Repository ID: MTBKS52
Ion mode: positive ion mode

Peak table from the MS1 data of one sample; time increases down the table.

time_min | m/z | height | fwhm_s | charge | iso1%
16.19 | 548.528 | 3.1e1 | 4 | - | -
16.19 | 658.634 | 3.0e1 | 5 | - | -
16.19 | 584.602 | 2.7e1 | 5 | - | -
16.19 | 520.494 | 1.9e1 | 4 | - | -
16.19 | 528.551 | 1.8e1 | 9 | - | -
16.19 | 726.671 | 1.6e1 | 6 | - | -
16.19 | 182.199 | 2.6e1 | 6 | - | -
16.20 | 593.581 | 3.2e1 | 5 | - | -
16.20 | 716.706 | 2.1e1 | 4 | - | -
16.20 | 484.488 | 1.7e1 | 4 | - | -
16.20 | 217.111 | 1.6e1 | 9 | - | -
16.20 | 339.350 | 1.5e1 | 4 | - | -
16.20 | 541.555 | 1.5e1 | 6 | - | -
16.21 | 510.493 | 3.7e1 | 6 | - | -
16.21 | 581.577 | 3.1e1 | 4 | - | -
16.21 | 553.558 | 2.6e1 | 5 | - | -
16.21 | 671.628 | 2.0e1 | 3 | - | -
16.21 | 100.011 | 1.3e1 | 8 | - | -
16.22 | 524.528 | 3.3e1 | 6 | - | -
16.22 | 621.619 | 3.0e1 | 4 | - | -
16.22 | 649.638 | 3.0e1 | 6 | - | -
16.22 | 665.682 | 2.1e1 | 3 | - | -
16.22 | 570.607 | 1.9e1 | 9 | - | -
16.22 | 215.130 | 1.3e1 | 5 | - | -
16.22 | 507.461 | 1.2e1 | 6 | - | -
16.23 | 664.657 | 3.6e1 | 4 | - | -
16.23 | 526.538 | 3.3e1 | 5 | - | -
16.23 | 243.894 | 2.7e1 | 3 | - | -
16.23 | 563.530 | 2.7e1 | 8 | - | -
16.23 | 506.473 | 1.5e1 | 4 | - | -
16.23 | 124.091 | 1.0e1 | 4 | - | -
16.23 | 101.507 | 1.0e1 | 9 | - | -
16.24 | 522.503 | 3.4e1 | 7 | - | -
16.24 | 499.509 | 1.3e1 | 5 | - | -
16.24 | 928.262 | 9.1e0 | 4 | - | -
16.24 | 741.668 | 6.1e0 | 4 | - | -
16.24 | 644.610 | 3.6e1 | 4 | - | -
16.24 | 577.548 | 3.3e1 | 5 | - | -
16.24 | 617.572 | 3.1e1 | 4 | - | -
16.24 | 141.001 | 2.8e1 | 7 | - | -
16.24 | 613.531 | 2.3e1 | 4 | - | -
16.24 | 626.556 | 1.9e1 | 8 | - | -
16.24 | 110.021 | 1.3e1 | 10 | - | -
16.24 | 392.295 | 8.1e0 | 5 | - | -
16.24 | 100.961 | 5.8e0 | 4 | - | -
16.25 | 647.630 | 2.8e1 | 4 | - | -
16.25 | 689.653 | 2.6e1 | 3 | - | -
16.25 | 569.592 | 2.2e1 | 4 | - | -
16.26 | 512.516 | 2.8e1 | 4 | - | -
16.26 | 675.638 | 2.2e1 | 4 | - | -
16.26 | 492.459 | 8.1e0 | 4 | - | -
16.27 | 579.573 | 3.5e1 | 9 | - | -
16.27 | 539.539 | 2.0e1 | 3 | - | -
16.27 | 449.379 | 7.1e0 | 4 | - | -
16.28 | 591.568 | 3.4e1 | 5 | - | -
16.28 | 541.561 | 1.8e1 | 5 | - | -
16.28 | 500.509 | 1.6e1 | 6 | - | -
16.29 | 563.515 | 2.1e1 | 3 | - | -
16.29 | 186.986 | 1.7e1 | 12 | - | -
16.29 | 257.133 | 5.1e0 | 6 | - | -
16.29 | 548.518 | 3.2e1 | 7 | - | -
16.29 | 553.554 | 3.1e1 | 3 | - | -
16.29 | 684.622 | 2.8e1 | 4 | - | -
16.29 | 645.626 | 2.4e1 | 6 | - | -
16.29 | 714.684 | 2.0e1 | 10 | - | -
16.30 | 607.594 | 3.6e1 | 3 | - | -
16.30 | 243.894 | 2.9e1 | 5 | - | -
16.30 | 149.027 | 1.6e1 | 13 | - | -
16.31 | 638.653 | 4.1e1 | 10 | - | -
16.31 | 660.644 | 3.9e1 | 12 | - | -
16.31 | 524.516 | 3.5e1 | 5 | - | -
16.31 | 494.471 | 2.1e1 | 6 | - | -
16.31 | 136.028 | 1.6e1 | 12 | - | -
16.32 | 688.675 | 2.6e1 | 5 | - | -
16.32 | 535.504 | 2.1e1 | 6 | - | -
16.32 | 533.480 | 1.9e1 | 3 | - | -
16.32 | 693.688 | 1.7e1 | 7 | - | -
16.32 | 470.476 | 1.3e1 | 5 | - | -
16.32 | 110.021 | 1.3e1 | 10 | - | -
16.32 | 736.713 | 1.2e1 | 5 | - | -
16.32 | 215.130 | 1.2e1 | 5 | - | -
16.32 | 393.313 | 1.0e1 | 6 | - | -
16.33 | 644.605 | 4.2e1 | 4 | - | -
16.33 | 616.577 | 4.2e1 | 6 | - | -
16.33 | 523.500 | 2.2e1 | 5 | - | -
16.33 | 217.114 | 1.8e1 | 7 | - | -
16.34 | 550.530 | 4.3e1 | 7 | - | -
16.34 | 605.577 | 3.8e1 | 21 | - | -
16.34 | 678.677 | 2.7e1 | 6 | - | -
16.34 | 537.525 | 2.6e1 | 2 | - | -
16.34 | 702.672 | 2.3e1 | 6 | - | -
16.34 | 525.508 | 2.1e1 | 5 | - | -
16.35 | 582.590 | 4.3e1 | 6 | - | -
16.35 | 706.683 | 2.6e1 | 6 | - | -
16.35 | 659.634 | 2.4e1 | 4 | - | -
16.35 | 575.532 | 2.4e1 | 8 | - | -
16.35 | 668.632 | 2.1e1 | 4 | - | -
16.35 | 518.481 | 1.5e1 | 5 | - | -
16.35 | 102.130 | 3.7e1 | 23 | - | -
16.35 | 676.660 | 3.5e1 | 5 | - | -
16.35 | 143.965 | 2.8e1 | 7 | - | -
16.35 | 641.563 | 1.8e1 | 5 | - | -
16.35 | 124.091 | 1.2e1 | 4 | - | -
16.36 | 510.509 | 2.8e1 | 4 | - | -
16.36 | 512.523 | 2.5e1 | 5 | - | -
16.36 | 546.499 | 2.4e1 | 7 | - | -
16.36 | 645.603 | 2.2e1 | 7 | - | -
16.36 | 496.491 | 1.9e1 | 4 | - | -
16.36 | 639.208 | 1.3e1 | 3 | - | -
16.37 | 670.628 | 1.7e1 | 4 | - | -
16.37 | 740.675 | 1.6e1 | 4 | - | -
16.38 | 581.580 | 4.1e1 | 5 | - | -
16.38 | 576.559 | 3.7e1 | 2 | - | -
16.38 | 539.537 | 2.2e1 | 6 | - | -
16.38 | 584.617 | 2.0e1 | 4 | - | -
16.38 | 506.470 | 1.7e1 | 8 | - | -
16.38 | 570.477 | 1.7e1 | 6 | - | -
16.38 | 732.718 | 1.7e1 | 5 | - | -
16.38 | 640.217 | 1.6e1 | 7 | - | -
16.38 | 245.889 | 1.5e1 | 5 | - | -
16.39 | 686.659 | 2.8e1 | 7 | - | -
16.39 | 626.563 | 2.8e1 | 4 | - | -
16.39 | 549.520 | 2.3e1 | 5 | - | -
16.39 | 453.784 | 1.2e1 | 7 | - | -
16.40 | 646.621 | 3.8e1 | 14 | - | -
16.40 | 602.562 | 3.5e1 | 4 | - | -
16.40 | 406.344 | 2.4e1 | 6 | - | -
16.40 | 535.500 | 2.2e1 | 4 | - | -
16.40 | 701.664 | 1.3e1 | 2 | - | -
16.40 | 575.405 | 1.0e1 | 3 | - | -
16.40 | 468.445 | 9.1e0 | 5 | - | -
16.41 | 588.535 | 3.5e1 | 6 | - | -
16.41 | 182.196 | 3.0e1 | 7 | - | -
16.41 | 534.500 | 2.9e1 | 10 | - | -
16.41 | 413.276 | 2.4e1 | 5 | - | -
16.41 | 519.455 | 1.6e1 | 8 | - | -
16.41 | 528.549 | 1.4e1 | 6 | - | -
16.41 | 576.547 | 4.1e1 | 8 | - | -
16.41 | 621.621 | 3.8e1 | 6 | - | -
16.41 | 649.649 | 3.3e1 | 3 | - | -
16.41 | 633.603 | 2.9e1 | 3 | - | -
16.41 | 540.560 | 2.7e1 | 8 | - | -
16.41 | 572.516 | 2.3e1 | 4 | - | -
16.41 | 689.686 | 2.1e1 | 4 | - | -
16.41 | 639.660 | 1.9e1 | 2 | - | -
16.41 | 521.502 | 1.4e1 | 4 | - | -
16.42 | 624.648 | 4.1e1 | 7 | - | -
16.42 | 522.500 | 2.9e1 | 6 | - | -
16.42 | 704.701 | 2.5e1 | 7 | - | -
16.42 | 443.336 | 1.8e1 | 3 | - | -
16.42 | 498.503 | 1.5e1 | 4 | - | -
16.42 | 526.409 | 1.3e1 | 4 | - | -
16.43 | 112.021 | 3.6e1 | 9 | - | -
16.43 | 612.180 | 3.6e1 | 6 | - | -
16.43 | 663.653 | 2.7e1 | 5 | - | -
16.43 | 702.681 | 2.0e1 | 8 | - | -
16.43 | 710.672 | 1.8e1 | 5 | - | -
16.43 | 141.001 | 1.5e1 | 5 | - | -
16.43 | 707.625 | 1.1e1 | 6 | - | -
16.43 | 461.391 | 5.1e0 | 4 | - | -
16.44 | 568.573 | 4.0e1 | 4 | - | -
16.44 | 609.609 | 3.3e1 | 10 | - | -
16.44 | 647.623 | 3.0e1 | 13 | - | -
16.44 | 139.989 | 2.3e1 | 3 | - | -
16.44 | 624.204 | 2.0e1 | 5 | 1 | 55
16.44 | 149.935 | 8.8e0 | 3 | - | -
16.44 | 112.114 | 7.1e0 | 5 | - | -
16.44 | 110.019 | 6.1e0 | 3 | - | -
16.45 | 567.561 | 3.1e1 | 13 | - | -
16.45 | 691.659 | 1.6e1 | 5 | - | -
16.45 | 516.459 | 1.0e1 | 4 | - | -
16.46 | 607.590 | 3.6e1 | 5 | - | -
16.46 | 674.656 | 3.5e1 | 5 | 1 | 60
16.46 | 273.174 | 2.8e1 | 6 | - | -
16.46 | 103.963 | 2.4e1 | 6 | - | -
16.46 | 583.581 | 1.8e1 | 3 | - | -
16.46 | 136.022 | 1.6e1 | 6 | - | -
16.46 | 111.523 | 1.4e1 | 7 | - | -
16.46 | 215.133 | 1.3e1 | 6 | - | -
16.46 | 708.510 | 7.3e0 | 3 | - | -
16.46 | 552.554 | 4.3e1 | 7 | - | -
16.46 | 540.549 | 4.2e1 | 6 | - | -
16.46 | 568.581 | 4.1e1 | 5 | - | -
16.46 | 639.218 | 1.4e1 | 5 | - | -
16.46 | 517.455 | 1.3e1 | 4 | - | -
16.46 | 301.156 | 1.1e1 | 5 | - | -
16.47 | 563.538 | 3.7e1 | 6 | - | -
16.47 | 579.576 | 2.1e1 | 4 | - | -
16.47 | 149.023 | 1.3e1 | 4 | - | -
16.48 | 536.529 | 3.0e1 | 9 | - | -
16.48 | 524.518 | 2.9e1 | 4 | - | -
16.48 | 406.336 | 2.0e1 | 4 | - | -
16.48 | 555.567 | 1.8e1 | 4 | - | -
16.48 | 505.451 | 1.6e1 | 11 | - | -
16.48 | 514.555 | 1.4e1 | 4 | - | -
16.48 | 243.883 | 1.3e1 | 7 | - | -
16.48 | 145.957 | 9.1e0 | 8 | - | -
16.49 | 672.632 | 2.8e1 | 10 | - | -
16.49 | 698.664 | 1.4e1 | 6 | - | -
16.49 | 111.520 | 1.2e1 | 7 | - | -
16.49 | 173.093 | 9.8e0 | 5 | - | -
16.50 | 657.615 | 2.4e1 | 9 | - | -
16.50 | 713.680 | 8.1e0 | 6 | - | -
16.51 | 620.605 | 4.3e1 | 5 | - | -
16.51 | 630.586 | 3.7e1 | 14 | - | -
16.51 | 624.632 | 3.0e1 | 5 | - | -
16.51 | 619.597 | 2.7e1 | 10 | - | -
16.51 | 628.592 | 2.4e1 | 5 | - | -
16.51 | 574.524 | 2.3e1 | 5 | - | -
16.51 | 715.184 | 1.3e1 | 4 | - | -
16.51 | 171.153 | 8.1e0 | 6 | - | -
16.51 | 694.709 | 3.0e1 | 4 | - | -
16.51 | 496.483 | 2.3e1 | 6 | - | -
16.51 | 105.959 | 1.3e1 | 9 | - | -
16.52 | 666.657 | 3.0e1 | 6 | - | -
16.52 | 687.661 | 2.0e1 | 4 | - | -
16.52 | 609.490 | 7.5e0 | 3 | - | -
16.53 | 143.965 | 2.4e1 | 10 | - | -
16.53 | 507.456 | 1.3e1 | 6 | - | -
16.53 | 149.933 | 7.1e0 | 3 | - | -
16.54 | 338.352 | 3.8e1 | 4 | - | -
16.54 | 650.658 | 3.7e1 | 9 | - | -
16.54 | 536.516 | 3.6e1 | 8 | - | -
16.54 | 103.959 | 2.8e1 | 17 | - | -
16.54 | 102.093 | 1.7e1 | 13 | - | -
16.54 | 743.688 | 9.8e0 | 7 | - | -
16.55 | 548.520 | 3.7e1 | 11 | - | -
16.55 | 562.529 | 3.5e1 | 7 | - | -
16.55 | 694.696 | 2.8e1 | 5 | - | -
16.55 | 716.703 | 2.2e1 | 5 | - | -
16.55 | 734.723 | 2.1e1 | 6 | - | -
16.55 | 498.510 | 1.9e1 | 5 | - | -
16.55 | 570.474 | 1.7e1 | 4 | - | -
16.55 | 751.519 | 1.1e1 | 5 | - | -
16.56 | 550.534 | 4.1e1 | 9 | - | -
16.56 | 564.556 | 4.0e1 | 4 | - | -
16.56 | 660.630 | 3.3e1 | 5 | - | -
16.56 | 661.628 | 3.2e1 | 6 | - | -
16.56 | 638.660 | 3.2e1 | 5 | - | -
16.56 | 510.502 | 2.5e1 | 7 | - | -
16.56 | 714.655 | 2.1e1 | 6 | - | -
16.56 | 243.891 | 1.9e1 | 5 | - | -
16.56 | 555.561 | 1.8e1 | 6 | - | -
16.56 | 703.674 | 1.6e1 | 3 | - | -
16.56 | 726.596 | 7.2e0 | 4 | - | -
16.56 | 112.518 | 6.1e0 | 3 | - | -
16.57 | 561.515 | 2.5e1 | 6 | - | -
16.57 | 600.551 | 2.2e1 | 8 | - | -
16.57 | 520.493 | 1.9e1 | 3 | - | -
16.57 | 141.966 | 1.3e1 | 4 | - | -
16.57 | 750.693 | 1.1e1 | 5 | - | -
16.57 | 604.573 | 4.1e1 | 8 | - | -
16.57 | 637.623 | 2.7e1 | 6 | - | -
16.57 | 184.994 | 1.9e1 | 4 | - | -
16.57 | 532.487 | 1.2e1 | 4 | - | -
16.58 | 575.536 | 2.3e1 | 4 | - | -
16.58 | 560.519 | 2.3e1 | 7 | - | -
16.58 | 601.552 | 2.1e1 | 6 | - | -
16.58 | 217.107 | 2.0e1 | 6 | - | -
16.58 | 139.994 | 1.9e1 | 4 | - | -
16.58 | 611.181 | 1.4e1 | 6 | - | -
16.59 | 652.661 | 3.0e1 | 3 | - | -
16.59 | 547.487 | 1.9e1 | 3 | - | -
16.59 | 514.525 | 1.3e1 | 7 | - | -
16.59 | 382.320 | 6.9e0 | 4 | - | -
16.60 | 554.553 | 3.3e1 | 5 | - | -
16.60 | 573.514 | 1.7e1 | 6 | - | -
16.60 | 494.474 | 1.5e1 | 3 | - | -
16.60 | 158.968 | 6.1e0 | 4 | - | -
16.61 | 576.553 | 3.2e1 | 8 | - | -
16.61 | 565.547 | 3.1e1 | 12 | - | -
16.61 | 619.590 | 2.8e1 | 4 | - | -
16.61 | 724.682 | 1.7e1 | 3 | - | -
16.61 | 497.479 | 8.1e0 | 4 | - | -
16.61 | 707.464 | 5.1e0 | 5 | - | -
16.62 | 574.523 | 3.1e1 | 4 | - | -
16.62 | 638.653 | 2.8e1 | 4 | - | -
16.62 | 671.628 | 1.9e1 | 4 | - | -
16.62 | 583.608 | 1.8e1 | 6 | - | -
16.62 | 613.542 | 1.8e1 | 3 | - | -
16.62 | 105.959 | 1.4e1 | 10 | - | -
16.62 | 466.415 | 7.1e0 | 4 | - | -
16.62 | 116.110 | 3.3e0 | 4 | - | -
16.62 | 670.627 | 2.0e1 | 5 | - | -
16.62 | 697.653 | 1.3e1 | 5 | - | -
16.62 | 721.639 | 1.3e1 | 4 | - | -
16.63 | 692.708 | 2.4e1 | 5 | - | -
16.63 | 701.666 | 1.7e1 | 5 | - | -
16.63 | 129.991 | 1.4e1 | 6 | - | -
16.63 | 530.486 | 1.1e1 | 5 | - | -
16.64 | 584.609 | 2.0e1 | 5 | - | -
16.64 | 657.594 | 1.9e1 | 5 | - | -
16.66 | 406.331 | 1.6e1 | 5 | - | -
16.66 | 507.470 | 1.4e1 | 7 | - | -
16.67 | 338.349 | 4.1e1 | 12 | - | -
16.67 | 597.621 | 2.6e1 | 5 | - | -
16.67 | 732.740 | 1.1e1 | 4 | - | -
16.67 | 304.976 | 7.1e0 | 3 | - | -
16.68 | 524.511 | 3.2e1 | 4 | - | -
16.68 | 760.685 | 1.7e1 | 5 | - | -
16.68 | 752.744 | 1.1e1 | 5 | - | -
16.69 | 539.519 | 3.0e1 | 5 | - | -
16.69 | 577.542 | 2.8e1 | 8 | - | -
16.69 | 696.678 | 2.6e1 | 3 | - | -
16.69 | 644.609 | 2.5e1 | 3 | - | -
16.69 | 509.495 | 1.8e1 | 6 | - | -
16.69 | 508.492 | 1.8e1 | 4 | - | -
16.69 | 102.095 | 1.7e1 | 10 | - | -
16.69 | 513.509 | 7.1e0 | 3 | - | -
16.70 | 610.613 | 3.7e1 | 4 | - | -
16.70 | 616.581 | 3.2e1 | 6 | - | -
16.70 | 591.560 | 2.9e1 | 5 | - | -
16.70 | 182.194 | 2.9e1 | 17 | - | -
16.70 | 553.545 | 2.7e1 | 5 | - | -
16.70 | 696.656 | 1.7e1 | 5 | - | -
16.70 | 112.022 | 1.7e1 | 4 | - | -
16.70 | 506.451 | 1.3e1 | 4 | - | -
16.70 | 479.436 | 9.1e0 | 3 | - | -
16.71 | 568.584 | 4.2e1 | 8 | - | -
16.71 | 603.547 | 2.6e1 | 5 | - | -
16.71 | 525.521 | 2.0e1 | 7 | - | -
16.72 | 551.523 | 2.5e1 | 3 | - | -
16.72 | 570.608 | 2.1e1 | 7 | - | -
16.72 | 521.487 | 1.7e1 | 4 | - | -
16.72 | 558.497 | 1.6e1 | 4 | - | -
16.72 | 511.508 | 1.1e1 | 5 | - | -
16.73 | 146.985 | 3.9e1 | 14 | - | -
16.73 | 609.603 | 3.3e1 | 4 | - | -
16.73 | 562.548 | 3.0e1 | 6 | - | -
16.73 | 273.175 | 3.0e1 | 9 | - | -
16.73 | 672.630 | 3.0e1 | 5 | - | -
16.73 | 673.647 | 2.7e1 | 5 | - | -
16.73 | 575.536 | 2.5e1 | 4 | - | -
16.73 | 265.964 | 1.6e1 | 8 | - | -
16.73 | 157.086 | 1.3e1 | 4 | - | -
16.73 | 514.543 | 1.1e1 | 6 | - | -
16.73 | 610.193 | 1.0e1 | 5 | - | -
16.73 | 590.563 | 4.0e1 | 10 | - | -
16.73 | 660.638 | 3.9e1 | 8 | - | -
16.73 | 526.536 | 3.0e1 | 5 | - | -
16.73 | 629.595 | 2.6e1 | 6 | - | -
16.73 | 443.337 | 2.3e1 | 6 | - | -
16.73 | 523.502 | 1.8e1 | 5 | - | -
16.73 | 226.958 | 7.1e0 | 7 | - | -
16.73 | 140.995 | 7.1e0 | 5 | - | -
16.74 | 575.531 | 2.4e1 | 4 | - | -
16.74 | 480.457 | 1.3e1 | 6 | - | -
16.75 | 664.661 | 3.5e1 | 6 | - | -
16.75 | 670.610 | 3.3e1 | 6 | - | -
16.75 | 603.564 | 2.6e1 | 4 | - | -
16.75 | 627.554 | 1.7e1 | 5 | - | -
16.75 | 100.511 | 6.1e0 | 5 | - | -
16.76 | 635.617 | 3.1e1 | 5 | - | -
16.76 | 591.570 | 2.9e1 | 3 | - | -
16.76 | 574.520 | 2.8e1 | 3 | - | -
16.76 | 647.630 | 2.8e1 | 7 | - | -
16.76 | 533.469 | 2.1e1 | 5 | - | -
16.76 | 681.605 | 1.8e1 | 4 | - | -
16.77 | 622.617 | 4.1e1 | 5 | - | -
16.77 | 605.578 | 3.8e1 | 6 | - | -
16.77 | 690.667 | 2.7e1 | 6 | - | -
16.77 | 631.588 | 2.5e1 | 7 | - | -
16.77 | 661.653 | 2.5e1 | 5 | - | -
16.77 | 158.968 | 1.0e1 | 7 | - | -
16.78 | 550.530 | 4.2e1 | 5 | - | -
16.78 | 602.554 | 3.3e1 | 4 | - | -
16.78 | 691.666 | 2.6e1 | 3 | - | -
16.78 | 686.648 | 2.2e1 | 4 | - | -
16.78 | 600.555 | 1.7e1 | 3 | - | -
16.78 | 679.691 | 1.6e1 | 4 | - | -
16.78 | 559.496 | 1.5e1 | 9 | - | -
16.79 | 663.660 | 2.6e1 | 5 | - | -
16.79 | 684.643 | 2.5e1 | 5 | - | -
16.79 | 585.516 | 1.9e1 | 6 | - | -
16.79 | 541.125 | 1.3e1 | 3 | - | -
16.79 | 730.689 | 1.3e1 | 4 | - | -
16.79 | 772.728 | 1.3e1 | 4 | - | -
16.79 | 564.540 | 3.7e1 | 5 | - | -
16.79 | 615.567 | 2.3e1 | 7 | - | -
16.79 | 103.961 | 2.1e1 | 7 | - | -
16.79 | 496.497 | 1.1e1 | 3 | - | -
16.79 | 479.428 | 6.8e0 | 4 | - | -
16.80 | 579.553 | 3.2e1 | 5 | - | -
16.80 | 706.677 | 2.6e1 | 5 | - | -
16.80 | 698.642 | 2.4e1 | 5 | - | -
16.80 | 704.674 | 2.0e1 | 4 | - | -
16.80 | 656.603 | 1.9e1 | 4 | - | -
16.81 | 662.650 | 3.5e1 | 12 | - | -
16.81 | 672.645 | 2.7e1 | 6 | - | -
16.81 | 510.493 | 2.3e1 | 6 | - | -
16.81 | 443.331 | 1.6e1 | 5 | - | -
16.82 | 644.608 | 3.7e1 | 7 | - | -
16.82 | 182.193 | 3.3e1 | 13 | - | -
16.82 | 716.683 | 2.6e1 | 2 | - | -
16.82 | 487.364 | 1.5e1 | 4 | - | -
16.83 | 522.494 | 2.5e1 | 8 | - | -
16.83 | 647.612 | 2.5e1 | 4 | - | -
16.83 | 129.995 | 9.1e0 | 4 | - | -
16.84 | 590.558 | 3.9e1 | 8 | - | -
16.84 | 649.639 | 3.0e1 | 8 | - | -
